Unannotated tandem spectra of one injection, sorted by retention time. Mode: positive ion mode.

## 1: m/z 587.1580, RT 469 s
149.0195 165
149.0263 181
157.0523 397
189.0584 174
207.0644 711
247.1013 157
265.1072 999
266.1140 189
355.0822 362
363.1053 376
413.1134 183
413.1286 147
471.1544 155
569.1718 275

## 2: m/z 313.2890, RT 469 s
268.2635 999
269.2699 135

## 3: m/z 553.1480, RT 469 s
101.0615 59
149.0236 76
207.0661 54
247.0685 47
265.1042 154
265.1190 50
305.0967 67
305.1096 113
453.1173 999
454.1180 165

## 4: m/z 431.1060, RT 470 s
149.0243 999
150.0295 49
177.0540 176
177.0704 62
187.1611 57
189.0547 52
207.0674 577
235.0932 219
235.1048 69
265.1079 61
269.1559 61
297.0399 238
309.0878 87
355.0810 64

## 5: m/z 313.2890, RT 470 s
268.2639 999
269.2686 129

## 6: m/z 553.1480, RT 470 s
149.0264 99
207.0621 82
229.0470 41
247.0592 82
265.1056 207
305.1004 210
453.1162 999
454.1227 159

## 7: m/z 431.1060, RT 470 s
149.0225 999
157.0522 74
177.0448 75
177.0514 87
177.0592 79
207.0676 932
235.0953 415
235.1064 266
265.1095 165
289.1130 114
297.0391 206
309.0818 138
336.1805 99
389.2067 109

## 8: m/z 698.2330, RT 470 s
93.0338 62
149.0300 100
193.0512 138
207.0646 149
207.0748 100
251.0921 999
265.1033 709
265.1134 337
265.1244 75
266.1070 72
266.1208 67
457.1413 104
457.1549 104
570.1736 61

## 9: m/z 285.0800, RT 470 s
144.0902 500
170.1217 589
172.0798 535
174.1303 500
195.1167 642
199.0745 678
200.1394 820
204.1038 678
226.0456 517
240.2267 999
240.2372 820
244.2406 838
252.1878 731
285.0833 713

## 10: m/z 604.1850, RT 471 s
149.0239 295
157.0473 403
157.0574 388
207.0656 999
247.0956 166
265.1070 886
305.0711 166
355.0807 232
355.0944 183
363.1123 834
413.1148 544
413.1329 300
414.1225 202
569.1693 392

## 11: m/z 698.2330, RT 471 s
162.0699 86
193.0472 106
193.0583 128
194.0546 92
207.0616 270
207.0712 328
251.0933 999
252.0980 255
265.1012 208
265.1118 569
305.0975 67
493.1508 135
521.4042 128
611.1956 86

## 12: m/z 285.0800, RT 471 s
95.0848 342
115.0212 411
125.0281 999
131.0863 356
133.0326 725
169.1054 575
173.1362 342
189.1532 369
203.1659 369
207.0970 561
215.0781 383
224.1260 534
228.1692 356
267.1687 383

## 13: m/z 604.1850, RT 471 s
149.0250 346
157.0544 193
207.0659 749
208.0728 191
265.0996 231
265.1129 500
363.1032 151
363.1163 282
413.1226 999
414.1263 387
471.1708 138
511.1224 135
569.1648 402
570.1765 135

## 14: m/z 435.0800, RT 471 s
113.0684 75
149.0216 170
161.0595 235
207.0764 76
226.0321 74
229.0474 499
247.0958 503
262.1526 72
279.1234 75
287.0894 999
287.1137 98
371.7077 90
373.2000 93
435.0772 111

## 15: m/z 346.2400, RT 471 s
102.0936 173
134.0609 193
163.0863 176
169.0697 185
230.1913 193
246.1800 176
246.1922 230
264.0213 163
272.2032 246
283.1693 141
284.2855 573
284.2972 999
285.3001 386
328.2586 314

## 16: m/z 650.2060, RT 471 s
215.0931 210
221.0175 408
229.0423 180
229.0552 212
230.0553 180
414.2242 163
437.1498 188
453.1077 302
479.1461 393
522.0988 188
551.1119 999
551.1283 398
552.1287 457
610.2429 200

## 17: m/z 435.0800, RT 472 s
95.0917 109
149.0224 193
149.0302 254
161.0638 91
189.0515 261
189.0643 100
207.0697 188
229.0444 227
230.0593 88
247.0983 999
248.1008 114
287.0896 976
287.1070 132
294.1081 118

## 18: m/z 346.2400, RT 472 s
112.1139 108
118.0794 142
134.0621 90
190.1333 92
203.0810 178
216.1379 109
216.1505 90
233.0763 83
246.1831 243
284.2940 999
284.3102 210
286.1885 151
305.1401 187
328.2763 180

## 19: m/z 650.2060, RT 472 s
127.0440 110
229.0490 334
296.9973 108
329.1501 143
330.2411 166
431.1609 102
437.1340 124
479.1252 403
551.1080 999
551.1310 560
551.7911 113
575.8270 113
598.3743 124
603.9601 108

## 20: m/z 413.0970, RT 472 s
149.0175 129
149.0245 507
150.0282 72
189.0525 182
189.0626 187
207.0594 52
207.0681 130
289.1086 62
290.1136 90
291.1171 55
297.0407 999
298.0454 132
355.0829 184
356.0855 116

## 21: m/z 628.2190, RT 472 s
149.0200 173
149.0276 264
170.1134 164
189.0680 176
207.0658 869
215.0876 196
215.0956 597
228.1613 181
247.1017 181
256.1515 258
307.0394 159
413.1236 999
414.1281 207
628.2158 190

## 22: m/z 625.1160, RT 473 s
117.1012 383
180.1452 372
197.0483 436
245.0193 571
245.0345 999
245.0535 489
254.1496 564
306.1988 383
353.1523 413
393.1868 489
404.1149 596
423.1820 372
480.7158 425
497.1624 564

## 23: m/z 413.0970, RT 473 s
121.0227 43
149.0240 999
189.0555 462
207.0638 175
247.1024 56
290.1189 97
297.0396 943
298.0463 188
355.0811 156
355.0928 52

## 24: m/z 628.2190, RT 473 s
97.0676 193
149.0282 140
170.1216 228
207.0640 626
207.0784 214
215.0927 465
256.1554 428
265.1116 150
355.0799 153
413.1201 999
414.1242 145
414.1410 153
431.3771 133
628.2201 186

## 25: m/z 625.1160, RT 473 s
215.0939 999
230.0592 592
245.0172 913
245.0297 900
318.3114 518
340.2031 617
442.2032 654
463.3415 839
508.0400 629
517.1839 827
536.2625 740
554.4171 629
602.3569 913
608.2690 580

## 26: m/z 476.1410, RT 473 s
91.0585 388
100.1104 974
100.1170 338
135.0764 355
149.0211 330
207.0648 858
207.0772 771
227.0891 545
229.0482 834
261.1627 446
339.1092 999
353.0013 347
435.1112 363
458.3647 438

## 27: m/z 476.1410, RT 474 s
121.0990 294
149.0218 999
171.1225 221
177.0925 251
211.0710 227
229.0487 264
288.1730 235
318.1625 227
364.1671 257
381.1671 245
415.2820 282
433.2434 264
435.2407 245
457.3455 202

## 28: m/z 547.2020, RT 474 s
149.0287 208
189.0564 523
199.9854 248
207.0683 873
208.0651 326
222.0978 197
265.1072 999
297.0371 311
323.1483 406
323.1638 199
355.0856 578
413.1266 811
471.1681 208
538.2714 208

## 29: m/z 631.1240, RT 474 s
139.0428 590
191.0858 578
219.0381 457
229.0483 518
265.1050 999
321.0658 433
368.2491 506
383.2277 481
409.1966 542
531.2753 626
587.2303 481
601.5889 409
617.1242 469
621.8071 433

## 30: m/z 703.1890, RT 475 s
149.0272 457
207.0626 393
215.0975 521
252.0938 478
265.1201 446
318.3048 681
413.1186 691
419.0883 414
439.1035 999
472.1241 446
517.6976 361
531.6602 436
621.4388 383
686.8796 510

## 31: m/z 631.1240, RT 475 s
127.0851 431
137.0247 463
219.0350 999
229.0501 410
317.0952 347
367.1303 421
367.2021 441
381.0274 810
409.1951 378
417.0479 389
457.0762 431
457.0939 715
567.2841 483
613.3578 378

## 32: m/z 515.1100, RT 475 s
149.0214 328
149.0267 149
157.0590 139
185.1289 165
207.0666 590
229.0462 999
229.0639 150
275.1344 142
286.2070 155
299.2137 284
327.1272 529
345.2161 198
461.1417 158
472.2462 310

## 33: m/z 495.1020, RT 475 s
101.0658 62
149.0247 296
171.0066 119
207.0641 261
207.0726 124
229.0491 999
230.0515 235
237.0822 65
260.2220 70
271.1302 64
382.1685 70
395.0754 988
396.0865 219
433.1704 62

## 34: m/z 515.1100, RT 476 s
123.0821 160
163.1558 211
171.1347 236
171.1416 269
207.0740 752
229.0462 999
308.0919 207
350.2169 164
355.0811 181
390.2592 211
394.3354 211
445.1893 160
455.7288 211
457.2507 185

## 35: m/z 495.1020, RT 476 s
101.0577 66
149.0245 130
149.0340 48
171.0094 100
207.0662 325
229.0476 999
230.0479 55
230.0606 63
269.0387 52
273.2617 68
395.0771 753
396.0775 147
434.2063 51
455.0464 49

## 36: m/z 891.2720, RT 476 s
207.0684 10
305.1639 16
383.2015 35
410.8201 10
417.0728 9
573.1204 12
594.0944 19
626.6533 9
667.2027 14
667.8618 15
751.7427 12
877.1276 11
885.7812 11
891.2649 999

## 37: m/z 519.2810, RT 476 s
119.0904 282
207.0761 311
217.1486 306
217.2047 650
231.8774 259
281.1170 360
323.1509 321
336.1587 290
346.1824 470
379.0978 783
409.0907 306
471.2235 321
478.1901 956
519.2804 999

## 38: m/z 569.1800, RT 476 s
149.0253 97
207.0644 138
229.0453 80
229.0597 79
265.1089 999
289.1410 48
323.1565 113
453.1207 123
511.1631 265

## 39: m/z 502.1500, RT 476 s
149.0292 355
205.0526 557
222.1586 373
247.1589 480
263.0884 436
353.0587 392
353.0742 999
362.0853 316
369.0880 600
411.1020 316
411.1201 693
412.1130 424
466.2695 373
466.2965 291

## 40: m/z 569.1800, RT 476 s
149.0298 82
207.0664 171
229.0484 48
265.1084 999
266.1125 120
453.1158 267
453.1427 74
454.1225 108
511.1560 213
511.1832 74
512.1673 63

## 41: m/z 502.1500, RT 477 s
190.0613 349
205.0501 847
205.0671 349
263.0844 578
263.0999 999
329.1614 336
353.0640 537
353.0776 361
363.1410 330
369.0848 323
379.1028 323
411.1006 620
484.2679 433
485.2400 472

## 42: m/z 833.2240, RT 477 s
229.0524 27
303.1671 20
330.0853 25
377.0837 25
409.1949 51
413.1319 22
552.2966 25
717.2056 24
735.2212 30
757.1667 21
764.4287 23
813.3755 22
813.5634 21
833.2245 999

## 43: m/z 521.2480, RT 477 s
148.0593 385
207.0641 385
213.0793 739
245.0476 406
265.1024 417
278.1494 614
321.1030 655
324.1320 500
333.1737 447
394.1579 759
407.2495 447
415.1685 999
439.1274 770
449.3454 468

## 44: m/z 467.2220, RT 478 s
71.0715 171
97.0617 144
101.0584 330
132.1066 202
164.1104 159
225.1274 155
251.1859 132
327.0660 186
333.1484 167
335.0629 124
410.1934 155
430.3080 248
460.1264 128
467.2229 999

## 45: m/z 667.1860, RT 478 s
149.0294 58
171.0017 76
207.0650 224
229.0449 90
235.0663 64
265.1070 999
276.1455 59
319.1354 137
328.6665 92
403.1047 72
475.7773 67
602.2496 61
648.6629 84
651.3625 56

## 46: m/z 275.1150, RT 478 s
93.0704 999
109.1057 382
116.0580 358
131.0845 592
134.1077 604
135.0838 444
157.1041 419
217.1283 629
246.1314 863
257.1163 456
258.0927 407
260.1454 559
261.1311 370
261.1496 518

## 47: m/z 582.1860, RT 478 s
152.0350 264
207.0644 983
208.0724 671
260.1590 320
298.0496 336
301.1572 504
368.1217 626
400.1634 999
495.2880 264
501.9542 304
517.3125 823
553.2798 344
565.3392 368
566.4139 264

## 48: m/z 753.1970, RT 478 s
149.0266 91
207.0638 999
207.0787 188
208.0699 107
355.0836 109
363.1061 107
364.1155 90
413.1198 575
413.1430 271
414.1378 138
437.2328 105
587.1796 91
619.1848 216
708.2277 93

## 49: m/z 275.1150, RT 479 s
105.0733 462
123.0773 481
134.1001 906
147.0826 342
190.1045 435
193.1026 462
219.1050 601
235.2435 435
246.1214 596
246.1337 749
247.1455 370
260.1497 999
261.1558 361
275.1123 518

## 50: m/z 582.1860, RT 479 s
70.0726 247
149.0194 208
149.0295 225
207.0681 999
209.0645 523
209.0741 299
311.1450 185
359.2462 455
368.1205 281
369.1544 281
447.2287 185
451.7660 303
539.2280 370
547.3406 382

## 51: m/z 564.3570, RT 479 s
149.0240 999
151.0291 492
208.0724 280
234.1317 537
247.1060 598
264.1306 371
265.1112 757
323.1564 348
359.1844 272
363.1441 333
392.6965 310
398.9536 583
422.2970 552
434.1799 371

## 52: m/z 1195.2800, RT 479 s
439.4265 107
465.0827 68
601.1258 281
602.1371 103
617.0329 90
617.1005 999
617.1180 379
618.1138 235
824.1749 171
909.7924 68
925.3809 116
928.4747 167
1029.2308 145
1030.1908 132

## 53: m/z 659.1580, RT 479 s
149.0305 188
207.0674 463
216.0966 294
229.0423 226
265.1075 359
333.2236 188
453.1191 295
511.1617 497
613.2985 177
618.0934 370
618.1108 999
619.1067 395
641.3128 207
659.1520 416

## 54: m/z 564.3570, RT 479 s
149.0231 546
150.0223 767
190.0643 651
194.1151 685
207.0754 837
207.1627 453
265.1088 999
316.1410 488
345.2302 906
355.0993 732
404.1259 581
405.2454 465
441.7991 488
500.3530 558

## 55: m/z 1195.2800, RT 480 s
207.0542 44
283.2476 44
414.1326 54
489.2919 44
601.1312 130
602.1345 50
617.1063 999
617.1339 281
618.0960 122
618.1204 133
824.1504 88
872.2332 47
1030.2262 55
1155.2050 55

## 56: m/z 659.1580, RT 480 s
149.0289 282
207.0625 351
247.0278 257
264.0983 275
265.1097 958
303.1522 380
339.1962 292
372.2233 269
412.1899 368
453.0941 297
511.1660 999
544.2350 263
617.1033 343
618.1057 621

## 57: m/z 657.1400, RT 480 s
125.1045 189
207.0693 478
245.0438 250
263.0916 845
265.1170 492
303.0827 428
393.2232 171
435.1081 303
451.0730 246
451.1066 394
452.1086 394
509.1432 674
617.1009 999
617.1183 345

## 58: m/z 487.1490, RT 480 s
100.1113 671
219.0932 593
219.1034 332
247.0558 930
248.0742 377
263.1048 384
281.1152 435
301.2462 406
304.2271 568
339.1595 999
340.1617 745
367.1201 701
422.2764 354
469.3162 332

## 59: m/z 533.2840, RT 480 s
87.0511 558
112.0610 428
133.0652 688
217.1374 597
265.1110 663
275.1373 480
291.1477 700
376.1476 519
400.1758 467
415.7702 649
431.1333 506
515.2482 480
515.3073 441
533.2875 999

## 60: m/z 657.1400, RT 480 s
149.0218 152
207.0625 165
263.0826 288
263.0966 562
284.2153 236
303.0869 193
324.2090 152
419.1530 283
435.0980 321
435.1157 283
451.1030 535
509.1381 287
617.0863 999
617.1046 425

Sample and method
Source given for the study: cover crops
Preparation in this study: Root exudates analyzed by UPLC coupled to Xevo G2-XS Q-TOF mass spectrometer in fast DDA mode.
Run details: material: root exudate
Project: CoverCrop RootExudates LCMS/MS DDA
